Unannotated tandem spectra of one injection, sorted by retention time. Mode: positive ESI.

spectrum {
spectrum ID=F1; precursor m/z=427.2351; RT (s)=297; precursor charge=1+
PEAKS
410.277 164; 409.270 596; 395.176 66; 391.443 215; 369.225 70; 367.095 71; 343.195 102; 328.937 302;
295.078 88; 287.066 184; 269.105 1000; 185.158 92; 141.182 62; 128.973 177
}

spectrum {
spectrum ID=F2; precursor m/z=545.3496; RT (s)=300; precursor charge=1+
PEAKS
528.194 308; 527.352 1000; 513.378 762; 509.473 260; 489.477 369; 488.194 189; 482.454 338; 451.419 304;
450.187 861; 447.241 251; 409.142 311; 394.245 326; 393.267 206; 165.081 162
}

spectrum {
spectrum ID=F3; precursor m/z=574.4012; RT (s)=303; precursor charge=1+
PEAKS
574.403 509; 565.075 391; 557.321 266; 556.458 1000; 555.582 422; 542.317 153; 539.277 253; 538.101 218;
517.310 123; 489.246 222; 488.389 264; 487.352 403; 477.290 125; 431.234 232
}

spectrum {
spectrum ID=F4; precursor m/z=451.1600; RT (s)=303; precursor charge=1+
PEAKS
451.165 469; 433.154 544; 395.102 931; 387.194 598; 377.092 413; 369.183 89; 339.040 136; 331.131 1000;
321.029 64; 313.120 46; 231.078 77; 175.015 53; 165.031 162
}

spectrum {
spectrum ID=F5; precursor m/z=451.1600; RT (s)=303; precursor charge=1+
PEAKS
433.072 631; 395.031 1000; 394.168 83; 387.118 657; 331.088 56
}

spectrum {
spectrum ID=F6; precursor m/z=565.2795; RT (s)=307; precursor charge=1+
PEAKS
543.240 75; 531.926 51; 509.218 237; 457.766 53; 451.165 1000; 433.156 134; 395.098 140; 387.192 95;
384.305 59; 350.016 55; 314.218 56; 211.270 52; 152.127 53; 113.869 60
}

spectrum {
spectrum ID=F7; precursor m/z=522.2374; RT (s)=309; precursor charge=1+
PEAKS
505.215 354; 504.343 425; 503.459 209; 490.319 42; 486.378 68; 466.205 77; 463.220 54; 462.507 48;
449.039 1000; 437.091 46; 425.379 47; 348.310 107; 347.294 104; 303.251 57
}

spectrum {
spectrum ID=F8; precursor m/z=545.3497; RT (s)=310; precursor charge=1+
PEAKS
528.142 362; 527.456 1000; 513.388 264; 489.100 593; 485.065 478; 472.140 137; 463.440 231; 450.341 351;
440.530 219; 397.343 131; 394.052 182; 371.327 192; 357.362 148; 321.272 325
}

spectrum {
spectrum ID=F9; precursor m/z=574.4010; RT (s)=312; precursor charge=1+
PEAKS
566.043 268; 557.228 742; 556.281 1000; 555.402 213; 542.219 203; 541.238 288; 517.260 416; 515.392 159;
488.421 239; 487.376 451; 485.258 252; 416.324 138; 369.261 210; 221.168 137
}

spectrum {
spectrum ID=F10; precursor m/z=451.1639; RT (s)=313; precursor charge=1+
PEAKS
433.149 388; 395.059 1000; 387.161 422
}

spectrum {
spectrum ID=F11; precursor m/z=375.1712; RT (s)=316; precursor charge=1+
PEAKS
375.172 637; 319.109 1000; 263.047 440
}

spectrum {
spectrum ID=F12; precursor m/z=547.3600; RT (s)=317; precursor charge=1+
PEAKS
538.448 170; 530.315 794; 529.192 867; 515.338 91; 511.293 98; 491.209 204; 488.389 278; 487.255 1000;
449.033 286; 362.357 414; 361.202 107; 357.167 103; 284.882 127; 265.144 80
}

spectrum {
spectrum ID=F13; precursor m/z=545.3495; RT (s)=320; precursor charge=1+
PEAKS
536.480 792; 535.655 283; 528.293 170; 527.248 1000; 498.352 162; 491.361 189; 489.146 839; 427.313 415;
421.264 153; 419.131 168; 357.104 443; 351.128 153; 313.170 156; 297.044 361
}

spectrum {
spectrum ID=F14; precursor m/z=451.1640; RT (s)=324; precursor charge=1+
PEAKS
433.175 185; 395.041 1000; 387.115 165
}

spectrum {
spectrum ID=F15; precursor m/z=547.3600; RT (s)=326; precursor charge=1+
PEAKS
530.362 365; 529.286 392; 528.381 63; 515.204 68; 510.691 47; 505.955 52; 490.212 95; 489.142 68;
488.265 278; 487.147 1000; 448.976 174; 362.320 69; 345.176 47; 284.920 56
}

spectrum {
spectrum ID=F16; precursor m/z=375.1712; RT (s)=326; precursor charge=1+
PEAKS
375.172 637; 319.109 1000; 263.047 446
}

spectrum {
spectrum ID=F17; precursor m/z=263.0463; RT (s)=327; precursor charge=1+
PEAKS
245.189 1000; 205.062 73; 193.241 55; 183.199 65; 181.159 56; 174.946 128; 165.040 174; 161.065 73;
151.127 83; 149.131 123; 141.046 45; 137.175 54; 132.986 51; 123.109 46
}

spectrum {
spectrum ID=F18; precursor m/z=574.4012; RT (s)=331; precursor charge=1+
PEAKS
557.419 598; 556.340 999; 555.518 614; 527.351 270; 516.242 339; 515.182 300; 493.245 216; 488.247 579;
487.147 1000; 485.513 345; 481.237 189; 431.196 297; 332.184 274; 315.099 190
}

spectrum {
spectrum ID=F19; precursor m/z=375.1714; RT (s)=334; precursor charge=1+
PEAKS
375.173 630; 319.109 1000; 263.047 443
}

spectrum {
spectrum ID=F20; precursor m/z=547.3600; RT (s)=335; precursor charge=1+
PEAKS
538.603 48; 530.300 235; 529.243 368; 528.445 99; 515.271 43; 511.127 96; 489.268 46; 488.285 246;
487.197 1000; 448.987 52; 417.109 49
}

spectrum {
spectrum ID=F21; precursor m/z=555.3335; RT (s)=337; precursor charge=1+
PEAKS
547.471 354; 546.668 383; 538.451 1000; 537.465 906; 536.772 481; 519.372 253; 512.407 274; 497.327 490;
495.241 640; 481.230 265; 457.163 790; 425.225 252; 394.760 245; 313.376 230
}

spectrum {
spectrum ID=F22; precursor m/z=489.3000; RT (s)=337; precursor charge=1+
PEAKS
433.241 206; 432.238 54; 391.795 73; 377.179 1000; 376.176 596; 375.172 103; 321.115 121; 320.113 110
}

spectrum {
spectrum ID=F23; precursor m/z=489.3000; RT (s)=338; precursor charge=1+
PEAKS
433.200 1000; 432.251 296; 431.309 47; 377.141 128; 376.158 71
}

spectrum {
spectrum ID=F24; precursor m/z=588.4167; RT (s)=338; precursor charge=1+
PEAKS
579.701 192; 571.138 386; 570.361 1000; 553.286 301; 547.185 180; 543.890 283; 531.127 534; 529.203 627;
528.168 324; 525.209 247; 514.146 197; 502.834 182; 490.000 168; 487.194 235
}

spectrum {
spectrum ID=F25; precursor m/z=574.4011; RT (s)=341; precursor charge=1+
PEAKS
557.326 815; 556.415 1000; 555.547 308; 516.249 257; 488.303 798; 487.299 692; 478.257 229; 437.996 290;
431.086 397; 425.301 186; 382.152 231; 381.455 200; 320.919 285; 312.086 294
}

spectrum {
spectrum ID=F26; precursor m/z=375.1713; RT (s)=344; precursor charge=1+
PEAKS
375.173 649; 319.110 1000; 263.047 440
}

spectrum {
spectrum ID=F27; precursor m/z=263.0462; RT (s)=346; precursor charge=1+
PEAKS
245.164 1000; 231.139 113; 205.246 46; 189.214 61; 183.023 54; 181.170 79; 179.122 86; 165.047 63;
151.124 45; 147.048 71; 123.159 84; 121.100 53
}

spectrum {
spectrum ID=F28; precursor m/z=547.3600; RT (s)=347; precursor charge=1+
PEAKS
538.631 285; 530.276 716; 529.210 549; 515.095 65; 512.375 54; 511.381 106; 488.305 241; 487.238 1000;
473.108 65; 459.242 57; 431.195 61; 417.143 56; 305.032 63; 284.917 73
}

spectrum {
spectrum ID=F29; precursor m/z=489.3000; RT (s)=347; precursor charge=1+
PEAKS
433.241 183; 432.238 60; 391.795 46; 377.178 1000; 376.176 603; 375.174 87; 321.116 124; 320.113 134
}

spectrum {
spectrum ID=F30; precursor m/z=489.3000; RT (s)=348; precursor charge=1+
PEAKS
433.166 1000; 432.228 310; 431.339 45; 377.104 120; 376.116 87
}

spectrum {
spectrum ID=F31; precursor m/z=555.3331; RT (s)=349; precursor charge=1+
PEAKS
546.178 87; 538.466 211; 537.288 1000; 519.388 207; 513.038 127; 511.393 81; 499.151 89; 495.305 228;
487.211 223; 481.370 81; 457.051 212; 367.195 129; 321.094 85; 186.092 87
}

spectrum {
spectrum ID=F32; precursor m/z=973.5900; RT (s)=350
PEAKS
487.152 1000; 431.129 434; 375.069 561; 319.037 112; 262.971 53
}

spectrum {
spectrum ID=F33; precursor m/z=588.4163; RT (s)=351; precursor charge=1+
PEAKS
571.201 670; 570.206 1000; 556.447 106; 552.690 103; 545.874 129; 529.204 378; 528.136 518; 525.143 136;
517.488 190; 489.671 189; 457.673 94; 427.068 113; 325.266 94; 271.175 97
}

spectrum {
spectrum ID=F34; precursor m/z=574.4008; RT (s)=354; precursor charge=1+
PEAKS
556.414 136; 495.519 125; 488.327 513; 487.373 1000; 461.359 182; 452.459 371; 451.467 517; 444.313 73;
431.289 119; 420.388 185; 418.432 73; 376.740 135; 369.334 106; 170.081 73
}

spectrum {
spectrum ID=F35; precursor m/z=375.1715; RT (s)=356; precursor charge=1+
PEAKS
375.172 649; 319.109 1000; 263.047 441
}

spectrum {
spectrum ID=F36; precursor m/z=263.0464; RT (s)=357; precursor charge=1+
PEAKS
245.228 1000; 231.188 106; 207.184 120; 206.182 101; 202.993 172; 189.118 212; 183.113 275; 179.180 91;
177.139 258; 165.127 204; 161.161 96; 149.113 93; 135.012 95; 109.126 110
}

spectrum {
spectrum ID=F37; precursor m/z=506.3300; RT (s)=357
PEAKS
489.304 715; 433.241 1000; 432.238 349; 377.179 683; 376.176 453; 375.172 86; 364.102 47; 319.090 56;
265.035 45; 263.039 59; 222.016 43; 209.119 47; 146.981 53; 108.093 42
}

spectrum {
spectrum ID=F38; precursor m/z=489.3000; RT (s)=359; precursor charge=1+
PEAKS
433.241 139; 432.236 55; 377.179 1000; 376.176 570; 375.174 86; 321.116 175; 320.112 184; 319.112 68
}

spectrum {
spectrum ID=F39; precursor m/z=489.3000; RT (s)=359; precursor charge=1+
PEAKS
433.191 1000; 432.228 326; 377.134 126; 376.124 80
}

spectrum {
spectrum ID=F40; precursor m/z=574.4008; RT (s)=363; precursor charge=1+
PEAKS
557.367 89; 556.425 397; 555.331 71; 540.151 120; 517.085 179; 488.929 82; 488.229 1000; 487.239 795;
459.523 69; 431.287 67; 385.376 180; 375.319 126; 365.379 67; 324.235 101
}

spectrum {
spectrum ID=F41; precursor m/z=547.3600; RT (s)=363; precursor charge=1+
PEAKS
539.224 60; 538.282 68; 536.350 54; 530.310 274; 529.467 371; 528.762 96; 515.393 78; 488.308 273;
487.208 1000; 459.224 49; 449.206 60; 432.517 76; 380.694 52; 255.190 60
}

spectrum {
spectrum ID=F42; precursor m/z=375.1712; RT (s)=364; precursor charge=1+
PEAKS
375.172 631; 319.109 1000; 263.047 437
}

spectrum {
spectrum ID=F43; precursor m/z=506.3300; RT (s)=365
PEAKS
489.303 750; 433.241 1000; 432.238 339; 377.178 702; 376.175 405; 375.174 93; 184.073 70
}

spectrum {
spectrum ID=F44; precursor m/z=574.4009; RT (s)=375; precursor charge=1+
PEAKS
557.375 404; 556.337 883; 555.408 403; 543.731 148; 542.294 210; 537.550 126; 517.160 140; 516.224 1000;
515.208 258; 514.312 105; 490.285 236; 488.290 175; 487.302 200; 389.321 485
}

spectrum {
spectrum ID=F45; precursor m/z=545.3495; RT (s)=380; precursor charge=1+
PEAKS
450.328 59; 442.492 63; 383.208 74; 303.745 49; 296.997 69; 294.069 58; 225.028 64; 222.827 59;
185.077 152; 184.073 1000
}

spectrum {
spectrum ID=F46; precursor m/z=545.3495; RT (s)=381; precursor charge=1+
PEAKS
536.937 81; 528.249 146; 527.413 1000; 526.544 227; 509.472 54; 497.002 79; 490.730 126; 487.286 126;
486.428 174; 485.100 376; 431.476 52; 415.315 141; 283.217 48; 184.058 936
}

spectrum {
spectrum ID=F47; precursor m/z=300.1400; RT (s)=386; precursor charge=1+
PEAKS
283.885 100; 283.100 634; 282.186 1000; 265.194 120; 264.168 623; 258.186 147; 244.225 124; 240.993 96;
240.120 283; 223.193 126; 170.137 109; 169.103 96; 152.810 145; 127.032 134
}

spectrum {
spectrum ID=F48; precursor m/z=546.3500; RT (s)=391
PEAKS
546.345 80; 186.078 226; 185.077 376; 184.073 1000
}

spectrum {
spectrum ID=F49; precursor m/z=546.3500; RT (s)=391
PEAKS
529.252 135; 528.236 905; 527.271 519; 185.975 193; 184.959 377; 183.960 1000
}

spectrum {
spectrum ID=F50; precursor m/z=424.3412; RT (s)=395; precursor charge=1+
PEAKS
365.249 464; 309.234 282; 295.184 276; 283.150 257; 281.188 208; 269.170 335; 263.227 605; 255.131 280;
245.201 1000; 189.196 271; 179.159 234; 175.094 227; 165.079 242; 161.058 220
}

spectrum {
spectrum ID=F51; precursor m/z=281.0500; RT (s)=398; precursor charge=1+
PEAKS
264.167 168; 263.270 1000; 262.329 130; 211.236 110; 206.995 618; 206.168 222; 179.210 100; 164.868 83;
157.089 69; 150.997 112; 134.925 87; 125.017 90; 123.069 97; 95.123 127
}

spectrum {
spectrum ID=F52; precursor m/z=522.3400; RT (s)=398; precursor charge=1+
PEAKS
186.078 284; 185.077 403; 184.073 1000
}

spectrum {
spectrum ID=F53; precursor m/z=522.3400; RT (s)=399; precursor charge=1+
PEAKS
504.239 1000; 503.467 112; 185.960 241; 184.957 351; 183.961 790
}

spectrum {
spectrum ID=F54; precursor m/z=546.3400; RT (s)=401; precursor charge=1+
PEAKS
546.346 192; 528.336 85; 186.078 232; 185.077 361; 184.073 1000; 105.110 114; 104.107 407
}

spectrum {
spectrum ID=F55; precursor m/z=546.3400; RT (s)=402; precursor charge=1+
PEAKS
529.276 312; 528.260 1000; 527.298 689; 185.991 46; 185.001 109; 183.980 306
}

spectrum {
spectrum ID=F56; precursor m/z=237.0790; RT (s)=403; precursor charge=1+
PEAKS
218.991 1000; 209.161 210; 195.200 52; 191.108 231; 181.128 69; 179.112 108; 177.069 129; 175.215 51;
173.176 58; 171.131 57; 161.121 52; 104.922 53; 104.078 317
}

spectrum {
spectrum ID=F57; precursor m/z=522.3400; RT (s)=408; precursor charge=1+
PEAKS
522.346 196; 504.336 104; 186.078 247; 185.077 385; 184.073 1000; 105.110 136; 104.107 395
}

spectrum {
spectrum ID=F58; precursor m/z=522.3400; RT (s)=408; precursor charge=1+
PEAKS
504.276 1000; 503.300 226; 185.985 68; 184.980 97; 183.980 221
}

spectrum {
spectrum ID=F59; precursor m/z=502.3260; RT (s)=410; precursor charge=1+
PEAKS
485.326 105; 484.260 384; 443.249 1000; 361.270 348
}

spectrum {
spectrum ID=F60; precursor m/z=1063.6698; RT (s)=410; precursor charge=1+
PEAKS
544.340 387; 526.330 84; 520.340 402; 502.329 85; 485.254 55; 484.252 105; 483.248 82; 184.073 1000;
104.107 616
}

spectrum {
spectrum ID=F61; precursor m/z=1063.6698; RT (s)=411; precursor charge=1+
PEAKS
647.331 235; 623.346 210; 558.276 70; 544.271 1000; 543.293 195; 542.265 113; 534.325 55; 526.246 140;
520.271 809; 502.282 136; 484.188 41
}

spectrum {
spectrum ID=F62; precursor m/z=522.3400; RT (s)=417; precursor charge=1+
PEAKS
522.346 290; 504.335 120; 186.078 268; 185.077 391; 184.073 1000; 105.110 142; 104.107 465
}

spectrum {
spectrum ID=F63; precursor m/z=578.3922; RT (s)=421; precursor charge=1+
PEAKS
561.341 123; 560.440 936; 559.423 1000; 542.407 126; 541.384 150; 535.317 132; 520.305 896; 355.172 131;
349.364 96; 279.217 125; 211.033 92; 192.971 72; 165.088 217; 147.089 178
}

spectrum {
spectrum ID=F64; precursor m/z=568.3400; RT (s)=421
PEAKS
568.337 342; 509.263 1000; 385.271 123; 363.289 219; 184.073 44; 146.982 553
}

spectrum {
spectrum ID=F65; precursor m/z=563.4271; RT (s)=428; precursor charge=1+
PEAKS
563.428 284; 339.250 1000; 247.167 104
}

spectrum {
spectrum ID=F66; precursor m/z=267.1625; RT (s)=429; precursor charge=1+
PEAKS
249.139 1000; 239.121 114; 235.287 107; 231.184 215; 211.123 214; 209.042 161; 207.079 129; 203.166 89;
193.152 152; 179.114 112; 177.111 149; 168.996 337; 123.120 347; 111.093 132
}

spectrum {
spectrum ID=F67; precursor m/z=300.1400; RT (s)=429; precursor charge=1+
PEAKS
283.001 1000; 282.242 859; 265.310 352; 258.175 305; 255.214 259; 240.077 475; 238.218 378; 209.996 153;
181.146 364; 171.161 126; 168.079 556; 166.156 128; 122.995 160; 114.084 160
}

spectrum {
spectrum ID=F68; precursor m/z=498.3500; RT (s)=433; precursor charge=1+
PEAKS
186.078 316; 185.077 399; 184.073 1000
}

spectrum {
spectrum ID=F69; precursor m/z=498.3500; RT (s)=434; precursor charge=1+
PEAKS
480.337 1000; 479.357 267; 478.337 52; 186.046 238; 185.051 382; 184.054 810
}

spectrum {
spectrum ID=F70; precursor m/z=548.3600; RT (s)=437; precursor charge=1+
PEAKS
530.283 1000; 529.338 224; 184.991 82; 183.980 185
}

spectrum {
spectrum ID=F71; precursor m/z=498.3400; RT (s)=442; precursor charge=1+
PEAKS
498.345 64; 186.078 316; 185.077 425; 184.073 1000; 104.107 93
}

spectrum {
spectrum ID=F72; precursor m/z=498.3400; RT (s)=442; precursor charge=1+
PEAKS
480.272 1000; 479.327 137; 186.025 226; 185.020 313; 183.996 644
}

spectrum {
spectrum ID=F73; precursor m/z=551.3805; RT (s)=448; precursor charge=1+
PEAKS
551.382 214; 492.308 1000; 368.315 50; 346.333 553; 146.982 997
}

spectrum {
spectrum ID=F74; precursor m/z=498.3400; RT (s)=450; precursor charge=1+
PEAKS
498.345 176; 480.336 94; 186.078 296; 185.077 417; 184.073 1000; 105.110 143; 104.107 431
}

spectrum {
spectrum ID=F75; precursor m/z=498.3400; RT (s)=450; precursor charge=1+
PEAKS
480.243 1000; 479.273 476; 478.272 43; 186.071 72; 184.985 108; 184.002 256; 104.057 78
}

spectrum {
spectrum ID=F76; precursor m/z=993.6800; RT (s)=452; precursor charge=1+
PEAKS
498.346 445; 497.343 673; 496.340 451; 480.335 73; 479.333 104; 478.330 72; 186.078 70; 185.077 194;
184.073 1000; 105.110 112; 104.107 618
}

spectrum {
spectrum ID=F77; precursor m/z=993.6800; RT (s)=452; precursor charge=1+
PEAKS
601.404 275; 600.400 272; 599.393 156; 512.322 52; 511.341 72; 510.331 55; 498.304 660; 497.335 1000;
496.346 730; 480.308 117; 479.307 187; 478.317 134
}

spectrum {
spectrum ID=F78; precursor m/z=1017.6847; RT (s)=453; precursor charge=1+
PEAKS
522.356 66; 496.340 261; 478.330 50; 184.073 1000; 104.107 155
}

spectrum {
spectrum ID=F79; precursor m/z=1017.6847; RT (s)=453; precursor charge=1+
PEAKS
679.304 71; 625.373 327; 536.411 55; 522.271 962; 510.332 79; 504.302 129; 496.265 1000; 478.276 172
}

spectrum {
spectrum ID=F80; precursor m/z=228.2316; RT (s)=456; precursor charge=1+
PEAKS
211.106 743; 210.201 207; 193.172 690; 175.112 699; 172.158 272; 164.962 268; 158.019 152; 142.110 319;
130.083 171; 124.160 225; 116.037 689; 102.098 1000; 95.043 219; 88.105 891
}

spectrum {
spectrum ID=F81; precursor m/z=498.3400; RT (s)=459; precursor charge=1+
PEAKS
498.346 214; 480.336 115; 186.078 311; 185.077 430; 184.073 1000; 105.110 157; 104.107 449
}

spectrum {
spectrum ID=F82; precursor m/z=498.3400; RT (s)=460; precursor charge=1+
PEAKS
480.291 1000; 479.314 162; 478.308 47; 186.004 64; 185.032 82; 184.015 187; 104.023 60
}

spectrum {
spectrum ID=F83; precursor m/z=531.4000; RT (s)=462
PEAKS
531.406 652; 513.395 160; 186.078 272; 185.077 390; 184.073 1000; 105.110 143; 104.107 480
}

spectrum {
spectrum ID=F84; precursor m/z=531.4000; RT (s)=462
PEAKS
513.332 1000; 512.349 260; 511.373 44; 186.022 53; 185.005 79; 184.000 218
}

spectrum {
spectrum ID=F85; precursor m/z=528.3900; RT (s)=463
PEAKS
511.387 71; 463.376 67; 451.064 74; 400.027 61; 352.262 78; 296.787 76; 264.074 62; 184.073 1000;
134.822 62; 104.107 549
}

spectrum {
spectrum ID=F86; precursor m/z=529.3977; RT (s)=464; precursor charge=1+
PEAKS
512.306 1000; 511.379 162; 184.964 53; 183.984 237
}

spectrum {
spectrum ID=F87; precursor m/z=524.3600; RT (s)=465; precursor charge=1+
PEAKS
506.294 1000; 505.338 243; 186.045 66; 185.037 98; 184.023 234
}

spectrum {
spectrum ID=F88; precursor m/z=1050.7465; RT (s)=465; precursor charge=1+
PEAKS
530.402 47; 529.400 486; 523.359 53; 522.356 459; 511.389 93; 504.346 87; 184.073 1000; 104.107 558
}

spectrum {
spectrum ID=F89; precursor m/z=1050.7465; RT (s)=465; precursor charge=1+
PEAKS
632.446 259; 625.374 284; 543.345 62; 536.310 69; 529.349 987; 528.596 56; 522.301 1000; 511.340 167;
504.300 172
}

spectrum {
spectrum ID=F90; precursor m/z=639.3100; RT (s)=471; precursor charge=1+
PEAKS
639.312 178; 583.249 1000; 582.246 226; 527.186 283; 526.184 134; 395.091 74; 394.090 75; 393.087 44
}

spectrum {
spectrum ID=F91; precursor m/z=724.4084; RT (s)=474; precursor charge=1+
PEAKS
706.442 109; 692.541 133; 677.204 107; 666.537 377; 660.312 172; 659.360 317; 638.359 1000; 637.289 543;
605.271 126; 582.130 94; 517.798 82; 512.364 91; 421.451 83; 407.293 95
}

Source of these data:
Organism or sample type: Homo sapiens
Acquired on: LTQ Velos ETD
Material: blood plasma
Method: LC-MS/MS lipidomics, positive mode
Clinical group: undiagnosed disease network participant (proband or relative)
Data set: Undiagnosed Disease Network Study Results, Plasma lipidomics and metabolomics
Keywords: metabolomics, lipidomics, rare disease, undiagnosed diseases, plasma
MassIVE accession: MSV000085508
